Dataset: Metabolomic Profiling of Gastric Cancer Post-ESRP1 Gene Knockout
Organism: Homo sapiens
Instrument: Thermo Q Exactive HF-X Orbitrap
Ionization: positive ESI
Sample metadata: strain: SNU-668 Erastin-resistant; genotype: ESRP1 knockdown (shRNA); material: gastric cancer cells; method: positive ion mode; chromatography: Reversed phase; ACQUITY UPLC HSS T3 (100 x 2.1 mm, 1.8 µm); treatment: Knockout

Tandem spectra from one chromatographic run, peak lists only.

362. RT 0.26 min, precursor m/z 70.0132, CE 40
(53.0028,25)
(56.9653,100)
(57.1168,17)
(62.0244,74)

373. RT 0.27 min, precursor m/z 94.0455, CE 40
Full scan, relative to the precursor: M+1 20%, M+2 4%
(62.0243,42)
(63.0232,4)
(67.0547,11)
(71.0296,100)
(72.0281,12)
(80.0348,4)
(82.0143,7)

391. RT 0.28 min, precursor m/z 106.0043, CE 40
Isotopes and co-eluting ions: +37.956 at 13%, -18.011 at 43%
(69.9839,36)
(70.9805,33)
(79.0545,56)
(87.9943,36)
(88.9907,55)
(91.0540,100)

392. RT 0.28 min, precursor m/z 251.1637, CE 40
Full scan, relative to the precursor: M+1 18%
(66.9827,8)
(98.9842,39)
(105.0339,19)
(120.0569,100)
(121.0621,12)
(121.1227,8)
(142.0289,9)
(152.0463,67)
(161.0968,13)
(162.1019,20)
(163.0746,24)
(178.0979,13)
(208.9539,32)
(216.9630,9)
(251.1633,19)

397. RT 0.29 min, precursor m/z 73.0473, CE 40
(53.0391,3)
(55.0184,4)
(55.0548,72)
(56.0501,8)
(56.0580,4)
(57.0341,3)
(58.0422,3)
(61.0110,19)
(62.0243,17)
(62.5252,3)
(62.9901,6)
(71.0296,50)
(71.5302,5)
(73.0473,100)

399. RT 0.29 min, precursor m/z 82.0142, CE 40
(55.0548,26)
(56.9653,4)
(62.0243,50)
(71.0295,100)
(82.0141,11)

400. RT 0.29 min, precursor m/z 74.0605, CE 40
(56.0501,5)
(56.0580,1)
(56.9654,4)
(57.0340,9)
(58.0294,1)
(62.0242,5)
(63.0075,1)
(63.0232,1)
(71.0296,20)
(71.5302,3)
(72.0286,3)
(74.0604,100)

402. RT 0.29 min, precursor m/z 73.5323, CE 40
(53.0391,4)
(55.0183,6)
(55.0548,100)
(56.0501,15)
(56.0581,6)
(57.0341,11)
(61.0108,29)
(62.0243,25)
(62.5248,7)
(62.9903,10)
(71.0296,65)
(71.5300,12)
(72.0281,6)

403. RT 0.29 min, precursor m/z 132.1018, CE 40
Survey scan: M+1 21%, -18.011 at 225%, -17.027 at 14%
(52.8912,11)
(67.3065,10)
(80.8239,11)
(86.0965,100)
(90.9037,69)
(105.0701,42)

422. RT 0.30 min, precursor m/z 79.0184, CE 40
(51.0237,8)
(53.0026,13)
(53.0391,100)
(56.9653,34)
(60.9871,14)
(61.0112,20)
(63.9981,39)
(64.0878,6)
(77.0389,21)
(79.0216,51)

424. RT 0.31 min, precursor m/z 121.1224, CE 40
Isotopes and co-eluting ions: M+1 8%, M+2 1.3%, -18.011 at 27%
(65.0394,85)
(79.0550,40)
(93.0704,100)
(105.0695,34)
(107.0731,71)

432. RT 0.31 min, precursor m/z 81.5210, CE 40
(53.0392,7)
(56.9654,5)
(62.0243,41)
(71.0296,100)
(79.0546,25)

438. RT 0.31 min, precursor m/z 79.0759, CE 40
(53.0028,13)
(53.0391,100)
(56.9655,25)
(60.9871,10)
(61.0111,19)
(63.9982,34)
(77.0393,6)

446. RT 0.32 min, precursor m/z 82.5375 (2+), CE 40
(55.0547,43)
(62.0243,44)
(62.5249,8)
(63.0230,5)
(71.0295,100)
(71.5302,17)
(72.0281,15)
(100.0245,10)

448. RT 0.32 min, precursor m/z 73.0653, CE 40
(55.0184,7)
(55.0548,100)
(56.0501,16)
(56.0581,8)
(57.0341,8)
(61.0109,29)
(62.0243,27)
(62.9901,6)
(71.0295,62)
(71.5304,11)
(73.0654,51)

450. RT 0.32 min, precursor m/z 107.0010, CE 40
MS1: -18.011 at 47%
(70.9799,32)
(79.0545,76)
(80.0500,30)
(91.0547,100)
(93.0576,29)
(105.0712,37)

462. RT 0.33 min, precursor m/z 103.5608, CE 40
(58.0658,45)
(60.0816,16)
(62.0244,47)
(68.9826,21)
(71.0296,100)
(72.0282,19)
(82.0142,16)
(84.9600,98)
(100.0249,28)

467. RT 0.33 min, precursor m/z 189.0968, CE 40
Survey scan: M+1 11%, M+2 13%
(68.9826,55)
(69.9837,7)
(86.9930,100)
(87.9936,10)
(105.0034,76)
(106.0045,9)
(123.0140,5)
(147.0498,37)
(148.0526,7)
(165.0609,6)

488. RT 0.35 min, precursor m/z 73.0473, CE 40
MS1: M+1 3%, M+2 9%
(53.0391,4)
(55.0184,6)
(55.0548,78)
(56.0501,6)
(56.0586,3)
(58.0418,4)
(61.0110,20)
(62.0243,11)
(62.9901,6)
(71.0294,35)
(71.5303,5)
(73.0473,100)

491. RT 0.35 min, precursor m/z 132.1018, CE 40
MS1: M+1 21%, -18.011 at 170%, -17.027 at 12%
(86.0967,100)
(90.9033,71)
(91.0552,10)
(105.0696,35)

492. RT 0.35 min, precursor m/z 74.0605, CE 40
(56.0500,4)
(56.0581,2)
(56.9653,4)
(57.0340,9)
(58.0294,1)
(62.0243,5)
(71.0295,14)
(71.5300,1)
(72.0284,2)
(74.0604,100)

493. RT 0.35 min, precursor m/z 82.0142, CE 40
(55.0548,37)
(56.9654,4)
(62.0243,41)
(71.0295,100)
(80.0348,4)
(82.0141,11)

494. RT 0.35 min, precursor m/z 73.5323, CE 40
(55.0184,6)
(55.0547,100)
(56.0500,14)
(56.0581,7)
(57.0339,4)
(61.0109,29)
(62.0243,18)
(62.9902,5)
(71.0296,50)
(71.5302,9)

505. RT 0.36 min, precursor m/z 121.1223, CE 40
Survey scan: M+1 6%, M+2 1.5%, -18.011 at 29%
(65.0394,94)
(79.0549,59)
(91.0560,40)
(93.0343,56)
(93.0709,100)
(105.0703,65)

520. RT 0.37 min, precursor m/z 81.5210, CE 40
(53.0392,6)
(56.9654,5)
(62.0243,43)
(71.0295,100)
(79.0546,19)

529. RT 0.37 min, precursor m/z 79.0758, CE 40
(51.0234,12)
(53.0027,22)
(53.0391,100)
(56.9653,31)
(60.9871,8)
(61.0110,16)
(63.9981,36)
(77.0391,15)

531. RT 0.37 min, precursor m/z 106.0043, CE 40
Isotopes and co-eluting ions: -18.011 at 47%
(69.9834,91)
(70.9804,100)
(79.0541,52)
(87.9941,82)
(88.9905,91)
(91.0543,81)
(106.0041,38)

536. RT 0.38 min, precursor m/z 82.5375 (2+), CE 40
(55.0548,18)
(62.0243,41)
(62.5249,7)
(63.0230,5)
(71.0295,100)
(71.5302,17)
(72.0282,14)
(100.0245,12)

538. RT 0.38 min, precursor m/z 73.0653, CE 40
(53.0392,4)
(55.0548,85)
(56.0500,8)
(61.0109,25)
(62.0243,41)
(62.5248,4)
(62.9902,7)
(71.0295,100)
(71.5301,14)
(73.0653,40)

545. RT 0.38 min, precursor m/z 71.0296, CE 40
(53.0029,11)
(55.0548,40)
(57.0582,13)
(58.2980,4)
(62.0243,44)
(62.5253,6)
(63.0238,6)
(71.0296,100)

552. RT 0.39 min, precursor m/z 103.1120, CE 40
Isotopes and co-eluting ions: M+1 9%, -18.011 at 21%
(58.0657,12)
(62.0242,45)
(71.0295,100)
(80.0353,6)
(82.0141,35)
(84.9601,16)
(100.0241,36)
(101.0243,4)

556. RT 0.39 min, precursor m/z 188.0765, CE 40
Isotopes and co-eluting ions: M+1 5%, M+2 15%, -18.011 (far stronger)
(68.9826,55)
(86.9930,100)
(105.0034,75)
(123.0138,5)
(128.0188,9)
(129.0397,4)
(147.0501,39)
(165.0620,5)

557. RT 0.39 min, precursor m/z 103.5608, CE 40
(58.0657,8)
(60.0817,5)
(62.0244,35)
(62.9901,5)
(68.9828,25)
(71.0295,100)
(72.0286,15)
(80.0354,8)
(82.0141,22)
(84.9601,13)
(86.9931,20)
(100.0243,31)
(101.0259,7)
(102.0230,4)

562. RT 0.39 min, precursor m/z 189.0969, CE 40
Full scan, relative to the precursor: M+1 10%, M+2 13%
(68.9826,46)
(69.9833,5)
(86.9930,100)
(87.9939,12)
(105.0034,91)
(106.0042,12)
(123.0140,6)
(147.0501,39)
(148.0514,7)
(165.0606,7)

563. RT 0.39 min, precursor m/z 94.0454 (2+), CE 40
(62.0243,49)
(62.5249,8)
(63.0228,6)
(71.0295,100)
(71.5302,18)
(72.0283,13)
(82.0141,8)
(100.0244,5)

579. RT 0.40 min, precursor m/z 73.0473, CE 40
(55.0183,5)
(55.0548,52)
(56.0502,5)
(61.0109,14)
(62.0243,44)
(71.0295,100)
(71.5302,14)
(73.0472,65)

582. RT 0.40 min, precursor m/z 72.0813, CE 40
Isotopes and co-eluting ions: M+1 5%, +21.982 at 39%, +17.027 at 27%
(53.0391,1)
(55.0184,1)
(55.0548,19)
(57.0579,2)
(61.0109,4)
(72.0812,100)

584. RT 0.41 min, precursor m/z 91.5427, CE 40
(62.0246,4)
(65.0391,19)
(71.0297,15)
(72.9376,18)
(73.0473,100)
(74.0470,5)
(75.0269,5)
(80.0372,5)
(82.0142,20)
(83.0148,4)

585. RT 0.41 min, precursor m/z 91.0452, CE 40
(56.9652,5)
(62.0244,6)
(65.0395,14)
(71.0295,15)
(72.9374,12)
(73.0472,100)
(74.0486,5)
(82.0144,17)

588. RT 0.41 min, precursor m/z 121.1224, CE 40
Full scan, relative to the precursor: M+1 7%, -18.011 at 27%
(79.0548,81)
(80.9324,100)
(93.0703,80)
(107.0741,51)

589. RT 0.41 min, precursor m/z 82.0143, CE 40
(55.0548,8)
(62.0243,48)
(71.0296,100)
(82.0141,12)

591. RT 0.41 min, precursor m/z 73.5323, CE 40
(55.0548,62)
(56.0501,8)
(56.0581,6)
(57.0340,6)
(61.0110,13)
(62.0242,37)
(62.5253,7)
(62.9901,5)
(71.0296,100)
(71.5301,21)
(72.0281,13)

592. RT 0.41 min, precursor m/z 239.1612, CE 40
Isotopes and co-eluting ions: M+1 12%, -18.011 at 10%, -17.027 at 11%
(84.0805,4)
(114.9358,3)
(165.0887,3)
(178.0930,2)
(192.9831,5)
(193.1076,6)
(239.1608,100)

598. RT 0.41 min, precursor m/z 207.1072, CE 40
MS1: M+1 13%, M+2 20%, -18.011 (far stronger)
(51.9725,10)
(62.9823,15)
(68.9828,24)
(84.0810,21)
(86.9927,69)
(90.9768,100)
(105.0033,32)
(138.9644,12)
(147.0506,51)
(156.9748,29)
(165.0595,14)
(184.9690,26)
(202.9808,16)

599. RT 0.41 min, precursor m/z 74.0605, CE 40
(56.0501,5)
(57.0340,8)
(58.0656,7)
(62.0244,24)
(62.5255,3)
(63.0232,3)
(71.0296,59)
(71.5305,11)
(72.0284,10)
(74.0605,100)

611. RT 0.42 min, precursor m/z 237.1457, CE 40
(119.1546,10)
(154.9373,8)
(237.1451,100)

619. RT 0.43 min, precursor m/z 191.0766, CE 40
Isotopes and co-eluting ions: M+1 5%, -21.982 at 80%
(70.9801,1)
(88.9906,2)
(105.9623,1)
(107.0010,2)
(122.9246,9)
(149.0472,1)
(191.0763,100)

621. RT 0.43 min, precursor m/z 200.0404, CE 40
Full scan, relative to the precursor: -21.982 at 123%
(69.0703,2)
(84.0797,3)
(111.1170,2)
(158.9723,4)
(159.9024,2)
(200.0404,100)

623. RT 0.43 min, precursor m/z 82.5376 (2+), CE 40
(55.0548,9)
(62.0243,28)
(71.0295,100)
(71.5302,18)
(72.0283,13)
(80.0350,5)
(100.0244,10)

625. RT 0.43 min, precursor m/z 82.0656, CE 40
(55.0549,6)
(62.0243,40)
(71.0296,100)

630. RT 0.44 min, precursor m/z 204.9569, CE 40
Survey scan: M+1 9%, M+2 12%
(86.0968,27)
(90.9771,4)
(146.9816,100)

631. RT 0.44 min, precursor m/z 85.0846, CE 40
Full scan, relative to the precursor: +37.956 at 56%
(56.0500,14)
(57.0529,12)
(71.0734,70)
(85.0846,100)

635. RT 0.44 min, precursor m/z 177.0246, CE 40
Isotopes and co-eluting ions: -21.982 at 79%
(60.0560,4)
(62.9821,17)
(66.0245,2)
(70.0654,7)
(117.9880,7)
(133.0373,11)
(141.9878,4)
(159.0131,23)
(159.9972,49)
(177.0252,100)

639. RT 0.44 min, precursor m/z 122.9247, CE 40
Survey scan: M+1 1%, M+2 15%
(82.0138,100)

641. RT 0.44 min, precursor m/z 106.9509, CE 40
(60.0448,100)

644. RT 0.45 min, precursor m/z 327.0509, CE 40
(86.0968,5)
(112.8961,6)
(114.8933,13)
(116.8916,6)
(122.9246,28)
(164.9305,20)
(180.9037,71)
(184.9376,17)
(191.0410,11)
(191.0761,100)
(192.0791,8)
(192.9994,6)
(198.8754,7)
(200.0400,8)
(200.9106,30)
(207.9742,10)
(244.0101,26)
(259.9822,23)
(303.0703,12)
(309.3550,5)

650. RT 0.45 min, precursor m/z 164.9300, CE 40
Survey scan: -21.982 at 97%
(62.9823,33)
(96.9221,5)
(164.9299,100)

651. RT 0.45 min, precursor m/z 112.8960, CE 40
(72.9372,1)
(73.0474,3)
(84.0810,10)
(91.0578,2)
(112.8958,100)

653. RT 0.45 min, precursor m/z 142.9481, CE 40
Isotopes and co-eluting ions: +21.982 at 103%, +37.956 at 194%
(70.1652,11)
(84.0813,100)
(124.9375,94)
(142.9476,55)

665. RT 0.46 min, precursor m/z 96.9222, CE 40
(56.9658,5)
(80.1478,6)
(96.9221,100)

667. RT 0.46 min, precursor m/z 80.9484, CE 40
(53.0392,5)
(79.0541,16)
(80.9482,100)

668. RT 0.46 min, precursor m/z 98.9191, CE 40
(58.0658,23)
(72.0446,79)
(80.9741,12)
(81.0703,14)
(98.9195,100)

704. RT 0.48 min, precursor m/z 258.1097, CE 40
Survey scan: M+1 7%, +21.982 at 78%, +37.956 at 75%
(60.0813,8)
(86.0968,16)
(104.1071,100)
(105.1110,4)
(124.9997,25)
(184.0730,13)
(258.1095,41)
